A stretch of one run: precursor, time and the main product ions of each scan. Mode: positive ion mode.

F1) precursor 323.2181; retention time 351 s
213.0394 / 100
253.1857 / 56
206.1580 / 54
307.2545 / 53
321.1787 / 45
307.2134 / 43
163.1472 / 43
184.1300 / 38
191.1740 / 38
267.1520 / 38
287.1700 / 38
208.1406 / 36
303.1849 / 36
136.9951 / 33
269.1182 / 33
156.9878 / 33
321.2248 / 33
283.2485 / 32

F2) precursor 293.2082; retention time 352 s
293.2071 / 100
277.2360 / 21
287.1697 / 12
163.1070 / 10
125.0858 / 9
291.1821 / 8
97.0682 / 8
231.2164 / 8
234.0768 / 7
161.1279 / 5
251.0381 / 4
275.1578 / 4
249.1804 / 3

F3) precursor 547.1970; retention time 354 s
337.1030 / 100
545.3459 / 34
233.0801 / 19
337.0586 / 16
545.2621 / 15
338.1154 / 13
544.3241 / 10
365.1327 / 9
295.1414 / 9
351.2340 / 9
254.1140 / 8
281.1034 / 8
177.1086 / 8
177.1244 / 8
265.1535 / 8
501.2599 / 8
347.1571 / 7
105.0343 / 7

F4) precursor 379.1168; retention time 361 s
379.1214 / 100
163.0720 / 62
377.2279 / 56
343.2232 / 41
183.1025 / 38
337.1919 / 30
151.1167 / 28
377.1844 / 27
321.2408 / 26
377.2948 / 23
377.3508 / 23
123.0331 / 22
263.0467 / 21
205.1380 / 20
247.1439 / 20
301.1062 / 20
359.1754 / 20
105.0340 / 19

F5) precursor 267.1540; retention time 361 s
267.1562 / 100
231.2161 / 16
260.1247 / 14
165.1629 / 12
133.0883 / 11
207.1685 / 11
135.1097 / 10
208.1874 / 10
127.1120 / 10
223.2021 / 9
189.1347 / 8
235.1537 / 7
191.1017 / 7
265.2128 / 7
243.0723 / 7
249.1866 / 6
169.1231 / 6
237.2215 / 4

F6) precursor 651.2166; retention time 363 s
337.1107 / 100
365.1257 / 74
366.1451 / 55
335.1627 / 44
338.1083 / 32
649.4393 / 30
259.1195 / 26
353.1721 / 21
649.3352 / 21
327.1825 / 20
399.1713 / 20
355.3016 / 19
151.1142 / 19
308.0893 / 19
615.3556 / 19
349.1900 / 18
227.1256 / 18
319.1900 / 17

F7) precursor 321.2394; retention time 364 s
321.2423 / 100
319.1661 / 23
175.1609 / 17
137.1354 / 16
193.1058 / 14
183.1401 / 11
301.0893 / 11
127.0737 / 11
125.1344 / 10
319.2135 / 9
277.2175 / 9
227.1905 / 4
212.1667 / 4
304.2107 / 3

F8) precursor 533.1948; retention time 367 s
362.1241 / 100
163.0743 / 71
503.1297 / 36
399.1107 / 28
105.0335 / 26
521.1482 / 18
363.1216 / 17
164.0772 / 15
160.9865 / 14
301.1106 / 13
504.1294 / 10
149.0613 / 10
531.3414 / 8
163.0360 / 7
193.0837 / 7
351.1267 / 6
523.1417 / 6
381.1080 / 5

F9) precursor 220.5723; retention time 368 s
105.0327 / 100
163.0762 / 58
105.0131 / 25
178.9939 / 24
160.9669 / 22
203.1491 / 20
219.0436 / 20
215.0159 / 13
204.1170 / 12

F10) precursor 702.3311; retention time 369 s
365.1337 / 100
163.0751 / 76
343.1536 / 35
164.0783 / 10
344.1561 / 9
360.1764 / 5

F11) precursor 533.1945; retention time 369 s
163.0737 / 100
362.1210 / 58
133.0727 / 54
105.0340 / 53
531.3741 / 52
504.1312 / 51
503.1470 / 47
399.0677 / 33
365.1111 / 33
530.3832 / 32
165.0830 / 31
233.0562 / 29
215.0159 / 29
291.2147 / 28
134.0935 / 28
319.0381 / 27
280.2276 / 27
273.1161 / 26

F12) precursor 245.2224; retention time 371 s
245.2242 / 100
124.0861 / 22
217.1940 / 21
105.0424 / 18
109.1000 / 18
107.0855 / 17
138.1161 / 17
189.1592 / 16
161.1353 / 15
119.0886 / 14
175.1397 / 14
211.1732 / 13
91.0579 / 12
149.1213 / 12
93.0733 / 11
133.1043 / 10
226.1742 / 10

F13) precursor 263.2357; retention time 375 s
263.2332 / 100
245.2245 / 44
149.1306 / 20
246.1946 / 14
109.0978 / 13
135.1305 / 13
165.1671 / 11
121.1035 / 10
119.0596 / 10
192.1879 / 10
246.2441 / 10
179.1799 / 9
95.0906 / 8
245.1926 / 7
199.0220 / 6
237.1604 / 5
259.1063 / 5
246.9975 / 4

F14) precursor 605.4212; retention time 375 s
605.4185 / 100
337.1058 / 6
365.1299 / 6
165.0931 / 5
133.0878 / 4
177.1143 / 3
89.0618 / 3
451.2277 / 3
291.2328 / 3
261.1122 / 3
589.4065 / 2
603.3427 / 2
366.1383 / 2
337.1736 / 2
251.0895 / 1
495.2428 / 1
603.4193 / 1
335.2498 / 1

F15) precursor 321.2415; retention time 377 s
319.2229 / 100
319.1947 / 39
151.0929 / 17
215.0157 / 15
85.1031 / 13
152.1036 / 12
149.0495 / 12
111.1158 / 11
259.2079 / 11
279.2055 / 11
262.1849 / 10
135.0375 / 9
254.1704 / 8
285.1323 / 8
111.1034 / 7
298.8649 / 7
283.0190 / 7
223.1673 / 6

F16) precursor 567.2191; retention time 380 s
567.2168 / 100
347.1111 / 11
445.1864 / 6
348.1073 / 5
565.3229 / 5
233.0821 / 3
347.0627 / 2
564.3376 / 2
225.1089 / 2
531.8489 / 2
245.1407 / 1
234.0763 / 1
315.0608 / 1
337.0996 / 1
543.3156 / 1
90.0522 / 1
397.0736 / 1
551.3959 / 1

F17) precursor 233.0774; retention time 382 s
233.0775 / 100
179.1207 / 8
105.0337 / 5
215.0176 / 5
187.1104 / 4
126.1705 / 3
188.1129 / 2

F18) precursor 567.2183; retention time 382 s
567.2197 / 100
347.0999 / 17
565.3262 / 12
233.0787 / 11
445.1756 / 9
241.2176 / 6
551.4265 / 5
564.3643 / 5
178.1678 / 4
95.0909 / 4
234.0836 / 4
243.0700 / 4
334.2049 / 4
219.1328 / 4
269.1270 / 4
271.0637 / 4
539.3323 / 4
191.1451 / 4

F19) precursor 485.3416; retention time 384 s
485.3448 / 100
133.0860 / 29
295.2295 / 15
177.1112 / 15
297.2353 / 10
89.0595 / 9
469.3499 / 9
359.2090 / 8
467.3141 / 6
127.1552 / 6
437.2249 / 6
410.2767 / 6
465.3599 / 6
483.3137 / 6
121.1056 / 5
276.1565 / 5
89.0397 / 5
95.0860 / 5

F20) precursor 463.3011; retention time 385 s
463.2981 / 100
133.0831 / 10
283.1708 / 7
461.2803 / 5
177.1094 / 5
86.1054 / 5
375.2050 / 4
419.2304 / 4
289.1415 / 3
276.1562 / 3
283.1382 / 3
411.3922 / 3
199.1293 / 3
298.1458 / 3
149.0630 / 3
218.0701 / 3
100.1223 / 3
119.0837 / 3

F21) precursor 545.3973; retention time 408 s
545.3948 / 100
487.3623 / 5
337.0948 / 3
509.3741 / 3
543.3219 / 3
543.3964 / 3
159.1157 / 3
525.2806 / 2
300.2336 / 2
265.0536 / 2
337.0724 / 2
413.3765 / 2
167.0761 / 2
337.1606 / 2
299.1795 / 2
199.1520 / 2
425.3292 / 2
125.0659 / 1

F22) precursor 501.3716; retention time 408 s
501.3728 / 100
499.3239 / 3
443.3376 / 3
499.3699 / 2
227.1124 / 2
231.0226 / 2
149.0563 / 2
167.1402 / 2
191.1601 / 2
314.2108 / 2
173.1155 / 1
443.2961 / 1
441.3351 / 1
241.1121 / 1
298.2495 / 1
467.3045 / 1
499.2538 / 1
359.2022 / 1

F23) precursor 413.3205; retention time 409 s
413.3217 / 100
411.3584 / 7
396.3593 / 6
397.3494 / 5
395.3506 / 5
187.1453 / 4
173.1316 / 4
411.2773 / 4
241.1885 / 3
327.2981 / 3
203.0998 / 3
139.1569 / 3
229.1865 / 3
213.1561 / 3
189.1515 / 3
411.2518 / 2
129.0737 / 2
133.1022 / 2

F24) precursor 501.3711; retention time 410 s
501.3736 / 100
499.3480 / 3
367.7112 / 2
171.0150 / 2
481.3540 / 2
95.0799 / 2
202.0905 / 2
499.3105 / 2
222.1084 / 2
497.5659 / 2
195.1177 / 2
487.2812 / 2
123.0779 / 2
274.1338 / 2
289.1952 / 2
485.3635 / 1
423.2989 / 1
484.3322 / 1

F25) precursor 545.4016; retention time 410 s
545.3986 / 100
337.1008 / 17
338.1098 / 3
227.1162 / 3
543.3415 / 3
487.3071 / 3
543.3718 / 3
375.1652 / 2
189.1150 / 2
525.2821 / 2
95.0845 / 2
213.1131 / 2
231.1322 / 2
127.1517 / 2
483.3631 / 2
291.1918 / 1
521.2021 / 1
221.0392 / 1

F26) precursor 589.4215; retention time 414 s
589.4240 / 100
587.4026 / 3
397.3212 / 3
430.3352 / 2
329.2805 / 2
397.3525 / 2
325.2634 / 2
393.1945 / 2
175.1198 / 2
199.0748 / 2
301.1075 / 2
277.0963 / 2
289.1663 / 2
106.0469 / 2
335.2688 / 2
564.3416 / 2
252.1208 / 2
289.2788 / 2

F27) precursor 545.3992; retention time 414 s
545.4012 / 100
337.1032 / 11
543.3474 / 5
233.0354 / 3
321.2483 / 3
525.3432 / 2
525.2536 / 2
305.1765 / 2
487.3026 / 2
239.0753 / 2
269.1687 / 2
371.1682 / 2
454.0977 / 2
424.4943 / 2
145.1052 / 2
347.1792 / 2
295.2318 / 2
221.1194 / 2

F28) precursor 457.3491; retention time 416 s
457.3490 / 100
455.3387 / 10
185.0787 / 4
211.1993 / 3
149.0961 / 2
112.0834 / 2
98.0986 / 2
203.1395 / 2
437.3326 / 2
351.2980 / 2
288.1854 / 2
195.0585 / 2
233.1193 / 2
395.3312 / 2
81.0725 / 2
415.3268 / 2
133.0838 / 2
193.1297 / 2

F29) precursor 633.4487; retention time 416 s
633.4525 / 100
631.4188 / 18
337.1036 / 14
630.2285 / 9
338.1016 / 7
631.3152 / 6
631.2370 / 6
631.5009 / 3
149.0583 / 3
189.1692 / 3
613.4015 / 3
319.1531 / 3
199.1199 / 2
147.0790 / 2
459.2741 / 2
311.2743 / 2
311.2597 / 2
311.2191 / 2

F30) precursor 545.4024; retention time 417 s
545.4006 / 100
337.1066 / 16
267.1165 / 5
543.3892 / 4
338.1096 / 4
233.0867 / 3
542.5154 / 3
543.2579 / 2
417.2434 / 2
453.2061 / 2
149.0865 / 2
269.2014 / 2
189.1711 / 2
227.1143 / 2
245.1461 / 2
542.4668 / 2
251.2354 / 2
345.2586 / 2

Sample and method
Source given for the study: environmental samples
MS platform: maXis
Study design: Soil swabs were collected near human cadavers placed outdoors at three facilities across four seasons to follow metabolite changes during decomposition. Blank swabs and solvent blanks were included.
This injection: setting: semi-arid steppe facility; method: reverse phase C18, positive ESI, maXis II; treatment: cadaver decomposition; material: soil swab near human cadaver
Dataset: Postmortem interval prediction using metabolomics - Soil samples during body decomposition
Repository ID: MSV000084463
